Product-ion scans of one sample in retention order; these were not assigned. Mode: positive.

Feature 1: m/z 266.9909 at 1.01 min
{"Mz": [263.927, 228.952, 224.979, 223.983, 204.948, 203.941, 203.915, 183.980, 181.029, 163.022, 157.030, 153.007, 150.970, 139.023, 134.998, 126.969, 116.989, 108.954],
 "rel_int": [19, 21, 64, 20, 100, 81, 21, 17, 55, 27, 22, 18, 47, 26, 29, 19, 22, 19]}

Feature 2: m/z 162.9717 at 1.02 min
{"Mz": [158.964, 157.029, 153.012, 141.016, 140.955, 139.020, 137.040, 121.967, 121.009, 119.009, 116.987, 115.022, 101.022, 97.011, 96.965, 93.077, 84.960, 79.000],
 "rel_int": [9, 6, 7, 17, 11, 100, 23, 17, 15, 7, 6, 7, 7, 50, 8, 9, 7, 14]}

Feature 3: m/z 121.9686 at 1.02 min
{"Mz": [121.969, 117.070, 115.019, 106.071, 105.076, 105.053, 98.952, 97.972, 96.045, 95.059, 88.024, 80.942, 80.052],
 "rel_int": [100, 8, 6, 10, 16, 11, 17, 4, 7, 14, 18, 16, 56]}

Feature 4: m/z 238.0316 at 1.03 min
{"Mz": [212.999, 195.091, 177.034, 177.013, 174.989, 171.021, 170.983, 156.982, 155.016, 153.010, 152.974, 151.973, 150.971, 134.999, 116.989, 105.035, 99.046, 98.979],
 "rel_int": [5, 6, 8, 8, 6, 9, 14, 5, 5, 100, 8, 6, 8, 38, 47, 18, 5, 21]}

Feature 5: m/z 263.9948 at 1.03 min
{"Mz": [215.033, 181.977, 181.031, 176.977, 167.972, 163.021, 156.999, 153.009, 150.972, 149.963, 142.972, 139.017, 135.000, 132.961, 116.989, 108.961, 98.976, 90.949],
 "rel_int": [15, 14, 100, 16, 15, 15, 13, 32, 76, 13, 15, 18, 42, 24, 24, 13, 18, 29]}

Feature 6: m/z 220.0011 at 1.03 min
{"Mz": [195.022, 172.974, 171.018, 168.979, 155.010, 153.009, 150.972, 149.965, 135.000, 134.979, 126.971, 121.975, 118.968, 116.988, 105.046, 98.978],
 "rel_int": [6, 3, 6, 3, 3, 100, 13, 4, 56, 4, 3, 3, 3, 44, 3, 30]}

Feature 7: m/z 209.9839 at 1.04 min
{"Mz": [209.982, 203.936, 185.977, 179.095, 170.967, 168.981, 167.975, 162.963, 153.005, 150.971, 126.976, 108.962, 105.046, 100.962, 97.013, 91.055, 90.948, 86.974],
 "rel_int": [16, 13, 9, 9, 8, 24, 10, 37, 15, 100, 12, 27, 10, 10, 12, 11, 21, 9]}

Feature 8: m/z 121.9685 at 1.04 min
{"Mz": [121.969, 116.992, 115.997, 115.009, 108.950, 103.977, 99.020, 98.952, 97.010, 96.048, 95.086, 94.879, 93.072, 88.025, 80.938, 80.052],
 "rel_int": [100, 4, 6, 4, 5, 5, 5, 9, 9, 14, 5, 3, 5, 15, 3, 29]}

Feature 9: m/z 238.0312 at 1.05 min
{"Mz": [219.079, 216.997, 204.955, 177.009, 176.028, 171.018, 153.010, 152.973, 152.949, 143.091, 135.098, 135.001, 116.989, 105.037, 98.978, 95.054, 93.959, 79.056],
 "rel_int": [7, 11, 8, 9, 8, 13, 94, 12, 11, 7, 8, 100, 42, 25, 43, 9, 10, 10]}

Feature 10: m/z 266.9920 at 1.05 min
{"Mz": [245.944, 228.948, 227.942, 224.977, 223.975, 222.978, 207.975, 204.948, 203.940, 202.949, 193.990, 181.033, 175.981, 163.019, 150.972, 139.020, 133.983, 121.968],
 "rel_int": [22, 38, 36, 55, 46, 19, 20, 100, 61, 25, 19, 63, 23, 52, 65, 39, 18, 18]}

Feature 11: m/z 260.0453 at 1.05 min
{"Mz": [235.954, 217.000, 199.984, 175.992, 174.993, 171.018, 167.985, 154.010, 153.009, 150.972, 135.117, 134.999, 133.996, 131.010, 116.987, 98.979, 98.086, 84.020],
 "rel_int": [7, 7, 6, 7, 11, 10, 7, 7, 100, 10, 11, 69, 8, 5, 56, 45, 5, 6]}

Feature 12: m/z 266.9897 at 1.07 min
{"Mz": [228.940, 227.963, 227.941, 224.982, 223.982, 207.061, 204.949, 203.939, 201.944, 186.939, 184.944, 181.031, 168.929, 163.026, 150.970, 139.020, 116.988, 111.030],
 "rel_int": [27, 21, 24, 78, 42, 30, 100, 69, 35, 28, 23, 30, 37, 40, 23, 39, 31, 23]}

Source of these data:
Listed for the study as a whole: Mus musculus, Leishmania major
Mass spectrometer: maXis
Study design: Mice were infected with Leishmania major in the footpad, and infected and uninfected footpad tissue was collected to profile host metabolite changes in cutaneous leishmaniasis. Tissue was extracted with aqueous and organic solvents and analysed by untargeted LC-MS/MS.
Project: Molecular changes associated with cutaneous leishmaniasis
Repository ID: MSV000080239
